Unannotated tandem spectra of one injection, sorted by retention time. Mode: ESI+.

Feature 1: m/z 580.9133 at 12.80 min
571.318 4
564.428 100
563.415 16
562.439 30
561.389 21
551.312 4
546.476 23
536.462 7
535.536 6
535.280 5
534.400 10
518.557 5
497.156 4
467.059 4
449.267 9
433.270 5
328.080 4
327.207 13
326.247 61
310.216 15
309.119 7
308.287 10
296.112 5
282.260 10
281.273 17
280.253 92
264.198 4
209.128 4

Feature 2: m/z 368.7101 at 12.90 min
352.272 30
351.272 34
349.397 100
327.146 12
325.334 45
324.205 39
321.178 20
319.178 24
311.339 44
310.241 19
292.179 14
284.084 32
279.178 42
274.022 44
257.146 21
255.179 18
251.209 27
245.100 12
243.084 29
237.210 18
213.080 38
172.991 24
163.116 61
160.084 16
159.053 12
139.147 21
135.022 17
105.991 16

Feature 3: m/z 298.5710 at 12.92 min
295.248 45
280.990 22
280.074 14
279.215 100
278.084 13
276.897 18
273.272 12
268.334 11
266.959 15
263.116 19
261.209 15
254.239 11
245.297 15
200.116 14
197.109 19
191.084 22
177.147 19
168.149 14
125.054 17
113.147 12
107.075 15

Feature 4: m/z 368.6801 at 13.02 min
360.209 11
352.394 8
351.088 10
350.255 10
350.016 8
349.312 17
327.135 17
326.271 8
326.121 15
324.284 100
323.209 8
307.245 9
299.146 11
298.085 12
295.158 18
293.195 13
279.136 12
258.053 8
254.209 11
253.193 9
252.197 9
233.227 9
215.108 9
210.991 9
185.015 9
147.178 20
138.959 10
130.036 15

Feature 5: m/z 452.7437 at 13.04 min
450.966 5
450.169 6
449.860 4
437.663 4
436.321 4
435.307 8
434.309 7
433.946 7
433.672 4
433.343 5
433.012 5
432.406 5
432.139 12
431.049 5
413.209 29
411.195 42
410.177 10
339.237 4
325.123 27
312.358 100
311.111 6
309.145 42
295.113 11
283.057 4
281.143 3
279.135 3
184.225 10
172.202 6

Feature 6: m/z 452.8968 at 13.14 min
450.076 5
436.351 7
435.298 24
434.809 8
433.802 4
433.236 9
432.718 4
432.120 9
431.838 8
431.007 7
425.372 5
420.314 6
417.192 5
413.196 14
411.174 29
410.159 4
395.306 4
392.413 4
365.143 4
341.163 10
325.146 22
313.364 24
312.362 100
310.383 12
309.139 23
295.171 9
184.131 5
172.148 5

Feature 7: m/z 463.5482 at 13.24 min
458.803 3
455.022 3
447.329 7
446.369 8
445.148 34
444.281 7
436.116 2
432.400 4
430.077 3
427.292 9
421.069 3
420.000 3
419.197 15
417.151 3
406.710 4
404.416 7
397.093 3
396.210 2
395.232 5
389.337 3
385.318 4
381.345 3
356.189 34
355.195 100
349.053 3
328.053 4
293.105 3
267.116 3

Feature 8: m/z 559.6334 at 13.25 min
547.377 3
542.648 2
542.375 6
540.373 5
537.662 3
530.397 3
525.962 2
525.369 3
518.990 2
516.228 2
514.455 3
498.359 5
481.324 3
480.277 10
479.281 18
471.314 3
471.070 4
455.277 3
448.309 8
447.387 2
440.305 29
439.358 100
420.241 3
388.210 2
323.185 3
287.147 3
239.149 5
160.178 2

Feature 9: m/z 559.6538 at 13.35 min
551.274 4
543.276 8
542.389 7
542.150 2
541.259 4
540.398 6
539.499 3
525.382 4
517.347 3
514.326 3
497.254 2
480.356 11
479.337 27
471.279 5
448.326 2
445.428 2
441.347 3
440.294 19
439.331 100
397.334 2
395.182 2
339.085 2
323.114 3
321.208 2
293.183 3
265.144 3
253.247 2
239.054 3

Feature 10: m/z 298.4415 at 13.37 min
296.264 36
279.959 9
279.286 10
279.101 24
263.147 11
254.147 20
252.307 11
241.145 11
239.017 29
235.084 8
226.991 7
226.027 16
225.218 14
215.116 11
211.082 51
210.111 100
203.022 19
198.103 9
183.041 9
180.022 21
170.024 20
163.128 8
162.074 11
154.084 14
146.959 13
134.140 25
123.022 9
120.108 20

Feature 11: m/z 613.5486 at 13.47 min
611.412 10
597.375 8
596.491 5
596.265 5
595.542 9
595.300 8
595.103 6
594.417 26
593.474 17
578.450 5
577.462 9
576.392 11
435.230 3
415.084 3
375.140 3
338.225 10
337.194 35
336.180 22
335.200 100
331.143 8
319.120 3
317.207 14
314.192 3
313.169 9
302.183 9
301.212 43
300.178 9
299.202 46

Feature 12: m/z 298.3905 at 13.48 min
284.115 44
280.236 24
279.261 100
278.297 53
261.119 42
256.244 20
255.116 27
253.990 34
253.092 35
232.116 27
222.116 20
221.166 22
210.976 51
210.109 25
195.241 19
192.022 27
177.115 19
176.179 21
170.053 50
169.084 32
137.138 29
134.124 18
110.116 21
107.116 55

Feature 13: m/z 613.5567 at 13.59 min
611.370 27
602.857 11
597.301 22
596.376 63
595.494 26
595.298 42
594.457 100
593.465 42
577.433 23
576.521 29
576.260 29
570.409 14
567.279 11
552.379 14
550.368 11
549.468 11
535.264 11
357.112 12
356.279 21
339.260 12
337.257 14
335.158 35
317.135 15
314.201 43
313.213 82
305.336 15
271.103 11
255.119 18

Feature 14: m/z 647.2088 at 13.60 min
645.279 22
643.254 7
630.359 13
629.276 27
628.361 16
627.305 16
613.348 9
612.364 7
611.403 10
610.435 5
609.416 10
602.318 4
601.315 9
599.276 5
587.474 6
585.260 4
584.331 6
567.261 14
534.360 6
529.415 5
528.344 24
527.352 100
475.278 5
468.485 4
415.285 4
394.146 5
339.240 7
265.065 4

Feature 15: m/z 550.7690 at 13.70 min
534.449 2
533.467 6
532.428 6
522.436 5
521.272 1
515.544 1
515.398 2
514.467 1
505.479 1
504.376 3
503.491 1
437.272 2
433.282 1
425.772 1
419.302 1
363.319 2
341.178 1
302.280 1
301.183 2
300.250 12
296.311 3
295.291 16
294.260 100
283.279 4
282.303 8
277.209 1
265.270 2
256.241 1

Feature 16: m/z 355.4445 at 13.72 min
338.301 15
337.203 71
319.210 16
310.201 16
309.232 94
295.203 49
259.138 21
257.141 30
256.196 34
255.189 100
253.159 15
245.093 18
243.143 17
241.183 32
239.190 26
231.112 46
229.236 15
227.151 21
225.166 15
215.186 40
213.130 39
201.152 20
199.125 19
187.152 28
185.111 17
163.179 17
157.109 15
147.065 15

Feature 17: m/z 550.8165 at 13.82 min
534.395 16
533.462 5
533.176 12
532.412 7
516.525 5
515.380 6
514.275 6
513.290 17
511.150 7
507.433 4
507.265 22
506.379 4
505.276 8
504.356 4
465.214 6
461.250 5
447.215 5
419.203 9
313.208 5
300.218 15
298.265 14
297.323 27
296.276 100
295.260 9
294.259 76
283.209 9
282.239 5
280.287 9

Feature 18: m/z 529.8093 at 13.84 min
514.834 52
513.206 100
512.345 29
511.837 29
511.290 62
510.282 28
494.116 32
486.429 25
485.415 31
484.212 46
463.178 32
456.272 33
455.303 49
446.542 55
439.241 23
419.243 41
411.303 45
397.210 61
389.085 48
385.147 28
382.291 24
366.168 48
348.272 44
331.147 34
297.069 44
262.084 28
253.116 29
149.018 30

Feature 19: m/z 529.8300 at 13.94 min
520.834 29
519.753 33
513.428 63
512.349 60
511.998 39
511.429 79
511.075 44
510.312 100
492.494 33
485.276 34
484.241 53
483.217 41
482.292 52
473.206 31
469.442 30
468.216 36
455.295 26
450.161 36
422.147 25
419.312 26
418.366 50
415.359 26
413.355 26
389.263 39
388.316 32
360.327 64
349.107 33
272.860 26

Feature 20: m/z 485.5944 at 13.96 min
469.391 34
468.167 71
467.355 100
448.279 29
443.379 34
442.006 30
441.289 48
440.243 30
429.333 27
427.188 25
426.082 27
425.130 35
423.071 33
411.200 41
409.312 24
401.297 29
362.207 24
351.180 27
349.116 25
344.113 30
314.300 36
313.156 98
305.051 40
283.240 24
258.176 47
255.150 96
246.222 35
217.096 39

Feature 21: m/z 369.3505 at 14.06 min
352.237 23
351.217 86
349.355 26
333.211 23
324.262 36
323.240 100
313.187 17
309.218 36
273.142 26
271.213 23
270.235 62
269.201 51
257.214 24
255.195 29
245.109 41
241.175 23
231.160 17
229.177 33
227.179 46
225.138 17
215.153 28
213.153 22
199.109 23
187.123 35
185.141 16
173.131 21
161.181 18
159.157 20

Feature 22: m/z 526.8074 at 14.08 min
509.469 4
509.179 1
508.701 3
508.484 12
507.511 1
507.297 1
301.308 3
300.235 22
283.263 1
282.275 7
271.245 19
270.259 100

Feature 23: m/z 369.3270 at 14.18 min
351.257 63
349.336 15
333.242 19
324.251 26
323.222 100
313.221 14
309.260 31
307.175 18
281.172 16
273.124 13
271.199 17
270.245 32
269.180 39
255.132 13
245.157 23
229.136 22
228.134 14
227.090 30
225.115 15
215.106 21
213.132 14
201.122 21
199.067 15
189.174 22
187.128 22
177.109 16
159.146 13
145.102 14

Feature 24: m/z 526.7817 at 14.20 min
510.412 9
509.442 19
508.546 8
508.317 11
507.409 6
504.783 4
496.504 3
485.338 3
484.534 3
484.041 9
482.928 3
481.221 6
480.401 3
479.412 3
466.244 3
464.746 4
457.387 3
449.121 5
423.147 3
413.287 3
393.193 6
327.224 13
300.282 20
283.258 8
282.296 7
271.233 16
270.250 100
242.114 3

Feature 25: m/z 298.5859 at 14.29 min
296.834 17
279.111 2
278.085 5
276.053 10
271.335 12
269.990 6
269.021 7
268.178 35
255.279 100
250.024 5
243.073 1
241.089 14
239.210 6
238.230 3
228.020 5
227.080 22
213.027 3
211.928 7
187.147 18
175.052 7
173.116 4
171.116 10
140.155 11
137.084 9
135.144 8
125.114 17
123.116 5

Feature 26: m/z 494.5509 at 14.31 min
492.388 6
478.243 5
477.313 10
476.282 14
475.281 15
468.272 4
453.106 5
451.299 6
449.333 15
434.171 4
433.360 4
413.201 6
394.334 6
382.290 4
381.227 9
380.231 13
323.210 4
298.353 10
283.070 5
271.302 9
270.303 49
244.081 4
243.115 29
242.145 100
215.119 4
197.127 8
158.097 4
157.095 5

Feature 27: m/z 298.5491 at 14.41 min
280.115 17
279.142 5
278.151 26
277.902 14
268.198 96
261.236 7
258.016 46
254.303 14
252.991 100
251.021 22
250.024 87
243.147 31
239.020 8
156.053 16
147.958 11
110.146 11

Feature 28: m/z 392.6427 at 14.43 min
375.378 6
375.151 6
374.139 6
373.392 5
373.178 8
348.229 5
321.129 6
307.153 4
295.266 5
281.100 11
279.108 30
269.144 8
268.161 54
267.230 7
265.099 14
260.918 6
259.748 9
251.144 4
249.146 6
215.171 4
213.178 6
197.133 4
195.053 10
167.025 25
150.014 7
148.998 100
145.045 5
113.078 8

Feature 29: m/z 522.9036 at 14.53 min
507.328 3
506.310 5
505.389 5
503.354 5
488.376 3
478.331 4
477.181 4
465.362 7
441.189 6
440.169 6
439.194 15
421.279 4
419.210 4
407.324 3
395.206 4
393.199 5
391.170 5
379.184 5
374.251 4
351.114 7
299.311 20
298.360 100
297.164 6
296.299 11
270.323 78
255.177 5
239.049 5
151.106 7

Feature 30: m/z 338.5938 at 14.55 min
322.272 7
321.261 94
320.154 7
319.178 10
304.326 6
303.264 100
296.227 18
279.051 6
249.085 8
247.097 10
233.198 6
225.063 8
212.158 9
207.133 10
200.115 7
199.072 8
195.096 17
191.076 7
185.128 8
184.177 6
177.078 8
163.106 10
149.054 6
135.116 11
124.934 10
123.020 7
121.105 8
111.098 6

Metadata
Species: Fungi
Acquired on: amaZon X
Preparation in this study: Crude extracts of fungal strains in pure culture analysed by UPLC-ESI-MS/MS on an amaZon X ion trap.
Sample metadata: method: UPLC-ESI-MS/MS, amaZon X; material: crude extract of pure fungal culture; setting: root endosphere isolate
Project: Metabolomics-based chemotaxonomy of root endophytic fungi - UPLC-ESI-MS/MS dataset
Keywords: Endophytes, Fungi
Accession: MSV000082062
